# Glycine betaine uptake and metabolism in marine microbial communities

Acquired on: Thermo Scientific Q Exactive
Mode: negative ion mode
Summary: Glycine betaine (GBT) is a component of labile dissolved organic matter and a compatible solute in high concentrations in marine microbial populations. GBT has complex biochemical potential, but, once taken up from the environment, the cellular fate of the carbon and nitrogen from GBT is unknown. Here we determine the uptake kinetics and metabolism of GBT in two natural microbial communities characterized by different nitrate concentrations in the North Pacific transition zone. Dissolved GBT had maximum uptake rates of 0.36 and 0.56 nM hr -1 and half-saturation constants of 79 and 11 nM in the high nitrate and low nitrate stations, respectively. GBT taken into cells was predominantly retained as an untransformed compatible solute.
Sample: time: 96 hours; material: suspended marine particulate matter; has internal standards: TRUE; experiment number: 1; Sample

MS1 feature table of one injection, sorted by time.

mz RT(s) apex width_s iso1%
141.001 708 1.1e5 8 -
227.945 710 2.3e5 32 -
162.959 710 1.4e5 16 -
60.957 711 2.3e5 7 -
97.040 711 2.0e5 32 -
267.073 712 1.4e5 11 -
172.957 712 1.4e5 9 -
233.019 712 9.9e4 8 -
389.126 713 3.2e5 11 -
157.012 713 1.5e5 13 -
416.145 714 6.5e5 9 -
346.056 714 4.3e5 13 -
375.132 714 2.7e5 11 -
286.070 714 1.9e5 8 -
80.011 714 1.8e5 50 -
375.119 714 1.8e5 12 -
63.999 714 1.8e5 24 -
355.154 714 1.4e5 6 -
415.141 714 1.2e5 4 -
352.146 715 6.3e5 12 -
341.109 715 3.7e5 14 -
373.024 715 1.5e5 7 -
138.019 715 1.5e5 5 -
96.008 715 1.5e5 13 -
89.023 715 1.2e5 21 -
60.980 717 7.9e5 5 -
61.004 717 5.2e5 7 -
61.005 717 2.5e5 13 -
88.039 717 1.3e5 4 -
61.036 717 2.7e5 17 -
104.034 717 1.6e5 8 -
227.947 719 2.6e5 12 -
114.935 720 2.1e5 20 -
319.060 721 4.8e5 11 -
671.213 721 2.9e5 9 -
125.899 721 1.1e5 9 -
60.870 722 7.5e5 9 -
339.037 722 4.4e5 16 -
61.027 722 4.1e5 36 -
60.957 722 2.4e5 7 -
500.203 722 1.5e5 11 -
339.025 722 1.4e5 10 -
657.100 723 1.8e5 9 -
486.091 724 2.8e5 9 -
214.080 724 1.9e5 57 -
635.118 724 1.5e5 4 -
202.003 724 1.1e5 8 -
60.967 726 5.3e5 28 -
61.017 726 4.5e5 9 -
315.081 726 2.0e5 10 -
194.996 726 1.9e5 10 -
85.028 727 2.1e5 21 -
87.019 727 1.4e5 35 -
72.992 727 1.2e5 15 -
168.027 728 5.3e5 19 -
129.091 728 1.7e5 52 -
100.003 728 1.2e5 14 -
163.062 729 6.3e5 15 -
148.051 729 6.1e5 13 -
161.045 729 3.5e5 13 -
173.082 729 2.5e5 10 -
189.078 729 2.5e5 12 -
65.997 729 2.3e5 10 -
68.994 729 1.6e5 11 -
133.040 730 1.6e5 10 -
66.009 731 4.2e5 8 -
272.054 731 2.5e5 10 -
108.019 731 2.5e5 17 -
186.025 731 2.1e5 6 -
61.017 731 2.1e5 6 -
103.002 731 1.1e5 6 -
110.043 731 1.0e5 7 -
208.020 732 1.7e5 14 -
199.170 732 1.4e5 13 -
110.035 733 2.8e5 10 -
146.071 733 2.2e5 10 -
93.008 733 2.0e5 7 -
125.035 733 1.8e5 17 -
72.008 733 1.8e5 18 -
226.018 733 1.7e5 9 -
173.046 733 1.6e5 20 -
137.035 733 1.6e5 22 -
60.975 733 1.6e5 18 -
121.051 734 7.0e5 12 -
92.024 734 6.6e5 20 -
122.035 734 4.4e5 10 -
92.049 734 1.6e5 11 -
129.018 734 1.2e5 10 -
171.067 735 5.2e5 12 -
154.011 735 3.9e5 11 -
90.009 735 2.9e5 8 -
236.030 735 1.9e5 7 -
172.062 735 1.8e5 8 -
116.024 735 1.5e5 8 -
228.932 735 1.2e5 7 -
213.089 736 1.4e5 9 -
80.916 736 1.4e5 10 -
194.004 736 1.4e5 9 -
88.039 738 3.4e5 10 -
60.870 739 5.4e5 8 -
60.978 739 2.7e5 40 -
171.138 740 1.7e5 18 -
60.957 741 2.5e5 6 -
60.016 741 1.5e5 7 -
100.039 741 1.4e5 26 -
146.071 743 1.8e5 13 -
96.008 743 1.6e5 12 -
130.040 744 7.9e5 7 -
171.067 744 6.3e5 7 -
118.040 744 6.3e5 6 -
123.055 744 4.8e5 7 -
107.024 744 4.1e5 6 -
95.024 744 4.0e5 7 -
172.062 744 3.3e5 21 -
164.046 744 1.6e5 12 -
89.023 744 1.2e5 21 -
138.019 744 2.1e5 39 -
115.003 744 1.2e5 9 -
167.997 745 2.9e5 10 -
60.870 746 7.5e5 6 -
147.029 746 6.7e5 14 -
77.053 746 2.6e5 11 -
192.998 746 1.5e5 7 -
157.012 746 1.4e5 20 -
145.013 747 4.7e5 11 -
76.990 747 1.2e5 8 -
61.037 748 1.9e5 12 -
60.974 748 1.7e5 11 -
228.932 748 1.7e5 16 -
113.035 748 1.4e5 10 -
100.039 748 1.2e5 6 -
73.028 749 3.7e5 28 -
101.023 749 2.7e5 12 -
80.011 749 2.6e5 13 -
205.159 749 2.1e5 80 -
135.944 749 1.1e5 8 -
114.019 750 2.7e5 22 -
97.040 750 1.9e5 26 -
93.008 750 1.5e5 6 -
187.062 750 1.5e5 7 -
111.019 750 1.4e5 12 -
312.902 750 1.2e5 11 -
105.935 751 1.6e5 55 -
172.976 751 1.1e5 12 -
148.961 752 1.6e5 87 -
180.989 752 1.2e5 7 -
61.001 756 7.6e5 9 -
125.899 756 1.3e5 18 -
503.162 756 1.1e5 7 -
181.014 757 3.0e5 9 -
95.979 757 1.3e5 6 -
147.067 758 4.0e5 20 -
78.958 758 3.3e5 14 -
244.059 758 2.0e5 19 -
182.058 758 2.0e5 14 -
215.074 758 1.6e5 30 -
94.029 758 1.3e5 7 -
110.043 758 1.3e5 11 -
99.019 759 3.2e5 9 -
108.056 759 1.4e5 8 -
323.029 760 3.1e5 8 -
192.988 760 2.4e5 13 -
90.009 760 2.2e5 11 -
227.949 760 2.0e5 7 -
63.999 761 1.9e5 11 -
161.083 761 1.5e5 8 -
293.176 761 1.2e5 9 -
60.957 762 2.6e5 30 -
80.916 762 1.2e5 10 -
119.060 762 1.1e5 8 -
97.040 763 2.9e5 11 -
72.008 763 1.6e5 33 -
100.003 763 1.1e5 9 -
133.051 764 4.6e5 11 -
198.078 764 2.7e5 13 -
160.051 764 1.9e5 16 -
375.119 764 1.4e5 12 -
129.055 764 1.4e5 18 -
389.126 765 1.8e5 8 -
150.066 766 8.1e5 6 -
105.045 766 8.0e5 11 -
121.051 766 7.8e5 11 -
171.067 766 7.6e5 11 -
122.035 766 7.4e5 7 -
81.045 766 7.0e5 11 -
82.040 766 6.8e5 11 -
157.051 766 6.3e5 11 -
416.145 766 6.3e5 11 -
130.040 766 6.3e5 12 -
111.055 766 6.1e5 11 -
186.078 766 5.9e5 6 -
123.055 766 5.8e5 12 -
175.062 766 5.5e5 11 -
375.132 766 5.2e5 9 -
352.146 766 5.0e5 14 -
162.066 766 5.0e5 11 -
124.051 766 4.9e5 11 -
107.024 766 4.8e5 12 -
110.035 766 4.5e5 11 -
138.066 766 4.4e5 11 -
189.078 766 3.8e5 11 -
202.073 766 3.1e5 6 -
121.040 766 3.0e5 19 -
173.082 766 2.8e5 9 -
146.071 766 2.8e5 8 -
216.089 766 2.8e5 6 -
144.056 766 2.8e5 20 -
96.056 766 2.6e5 11 -
111.019 766 2.4e5 17 -
184.062 766 2.2e5 11 -
227.944 766 2.1e5 24 -
225.089 766 1.5e5 8 -
100.039 766 1.5e5 9 -
203.093 766 1.1e5 13 -
61.004 767 7.1e5 4 -
60.967 768 6.3e5 6 -
61.027 768 3.1e5 25 -
144.991 768 1.4e5 11 -
415.112 768 1.4e5 13 -
61.002 769 7.2e5 10 -
61.017 769 7.0e5 4 -
60.869 769 4.6e5 4 -
96.008 770 2.1e5 16 -
87.019 770 1.3e5 16 -
121.028 771 7.8e5 13 -
81.045 771 4.8e5 9 -
66.009 771 3.5e5 14 -
108.019 771 2.1e5 11 -
85.028 771 1.7e5 15 -
119.024 771 1.6e5 15 -
60.016 771 1.5e5 7 -
61.008 771 1.2e5 7 -
262.907 771 9.9e4 7 -
118.040 772 6.0e5 6 -
159.067 772 5.2e5 13 -
133.051 772 4.5e5 7 -
177.077 772 2.6e5 10 -
90.009 772 2.3e5 18 -
173.046 772 1.8e5 10 -
116.933 772 1.3e5 15 -
103.002 773 5.6e5 16 -
180.989 773 9.7e4 11 -
225.089 774 1.2e5 8 -
101.060 775 2.9e5 15 -
61.006 775 1.8e5 33 -
96.959 775 1.2e5 12 -
116.927 776 6.7e5 109 -
60.967 776 3.9e5 4 -
60.870 777 7.0e5 9 -
76.990 777 1.3e5 13 -
115.003 778 2.4e5 20 -
61.010 778 2.1e5 15 -
125.899 778 1.1e5 14 -
171.067 779 5.3e5 4 -
89.023 780 1.4e5 44 -
415.146 782 5.8e5 10 -
72.992 783 1.4e5 9 -
337.906 784 4.3e5 91 -
61.998 785 2.6e5 12 -
157.011 785 1.4e5 41 -
129.091 785 1.1e5 12 -
61.017 787 6.1e5 8 -
163.062 788 6.6e5 4 -
107.043 788 5.7e5 4 -
121.051 788 5.6e5 4 -
333.060 788 4.6e5 11 -
61.027 788 3.1e5 10 -
125.035 788 1.6e5 5 -
184.062 788 1.3e5 7 -
100.039 788 1.2e5 13 -
76.990 789 1.5e5 7 -
107.037 790 1.4e5 9 -
143.107 791 2.6e5 6 -
75.993 792 1.6e5 10 -
60.870 793 7.9e5 11 -
93.033 793 3.6e5 45 -
227.943 793 2.1e5 7 -
149.046 793 1.7e5 8 -
96.056 793 1.5e5 25 -
61.114 794 8.0e5 19 -
82.029 794 5.1e5 8 -
111.055 794 4.4e5 4 -
186.078 794 3.5e5 15 -
111.019 794 1.5e5 15 -
225.089 794 1.1e5 9 -
85.028 795 1.1e5 14 -
294.904 795 9.5e4 9 -
165.077 795 7.7e4 8 -
227.946 796 2.3e5 38 -
60.974 796 1.7e5 8 -
60.870 798 6.0e5 8 -
60.967 799 6.3e5 5 -
61.017 799 5.3e5 9 -
61.027 799 3.4e5 15 -
259.023 799 1.1e5 11 -
100.984 799 3.9e5 76 -
228.932 799 2.8e5 45 -
92.049 799 2.1e5 45 -
94.029 799 1.1e5 13 -
82.040 800 4.6e5 15 -
210.059 800 2.0e5 33 -
111.019 800 1.8e5 13 -
134.071 800 1.4e5 12 -
304.920 800 1.2e5 21 -
68.013 801 7.0e5 7 -
92.024 801 5.9e5 7 -
156.942 801 3.5e5 56 -
137.035 801 2.4e5 14 -
97.040 801 2.2e5 8 -
90.009 801 2.2e5 12 -
146.071 801 2.0e5 33 -
112.998 801 1.8e5 39 -
125.034 801 1.8e5 5 -
166.957 801 1.7e5 43 -
160.051 801 1.6e5 12 -
72.008 801 1.6e5 15 -
129.091 801 1.4e5 14 -
113.034 801 1.2e5 12 -
152.046 801 1.1e5 6 -
60.974 802 1.5e5 7 -
179.056 802 1.5e5 7 -
136.051 803 7.6e5 6 -
134.035 803 5.3e5 6 -
130.040 803 4.2e5 21 -
140.965 803 3.1e5 60 -
172.062 803 3.0e5 30 -
198.078 803 2.9e5 15 -
187.062 803 2.3e5 13 -
93.008 803 1.8e5 5 -
173.082 803 1.8e5 24 -
161.046 803 1.5e5 6 -
328.880 803 1.3e5 17 -
116.933 804 1.1e5 15 -
61.002 805 5.7e5 10 -
122.966 805 1.9e5 69 -
171.138 806 1.5e5 36 -
94.992 806 1.0e5 8 -
60.870 807 6.1e5 10 -
116.024 807 1.1e5 12 -
61.027 808 2.8e5 12 -
125.899 808 8.6e4 13 -
61.998 809 2.1e5 15 -
136.051 810 6.8e5 5 -
163.062 810 6.7e5 8 -
82.040 810 6.0e5 6 -
171.991 810 5.8e5 8 -
150.066 810 5.6e5 6 -
186.078 810 5.4e5 9 -
110.035 810 4.2e5 6 -
177.077 810 3.1e5 15 -
149.046 810 2.7e5 13 -
121.040 810 2.5e5 20 -
76.990 810 1.7e5 21 -
96.008 810 1.7e5 33 -
100.039 810 1.6e5 15 -
210.078 810 1.5e5 9 -
246.930 812 3.8e5 47 -
280.906 812 1.7e5 52 -
180.957 814 5.3e5 62 -
132.983 814 2.3e5 32 -
172.976 814 1.4e5 45 -
201.078 814 9.7e4 8 -
226.054 815 4.4e5 38 -
87.019 815 1.6e5 42 -
85.028 815 1.1e5 11 -
222.915 816 2.8e5 11 -
238.949 816 2.0e5 41 -
188.939 816 2.0e5 54 -
247.912 816 1.3e5 22 -
94.992 817 1.3e5 13 -
162.959 818 3.5e5 60 -
90.009 818 2.0e5 12 -
135.944 818 1.2e5 8 -
144.056 819 2.4e5 28 -
262.907 819 1.7e5 35 -
129.091 819 1.3e5 24 -
103.998 820 4.3e5 54 -
60.967 820 4.2e5 8 -
312.902 820 2.6e5 14 -
256.911 820 1.2e5 10 -
101.023 822 1.3e5 10 -
125.035 822 1.2e5 7 -
89.023 822 9.7e4 13 -
157.011 823 1.4e5 7 -
149.046 824 1.2e5 7 -
148.051 825 3.6e5 15 -
137.035 825 1.3e5 11 -
282.897 825 1.3e5 8 -
60.869 827 7.5e5 10 -
367.036 827 3.3e5 12 -
176.932 827 2.2e5 10 -
177.078 827 1.2e5 7 -
224.906 827 2.3e5 7 -
242.904 827 2.0e5 12 -
199.170 828 1.0e5 5 -
158.934 829 3.1e5 10 -
66.009 829 2.4e5 10 -
149.008 829 2.0e5 22 -
192.910 829 1.3e5 5 -
190.073 829 1.3e5 6 -
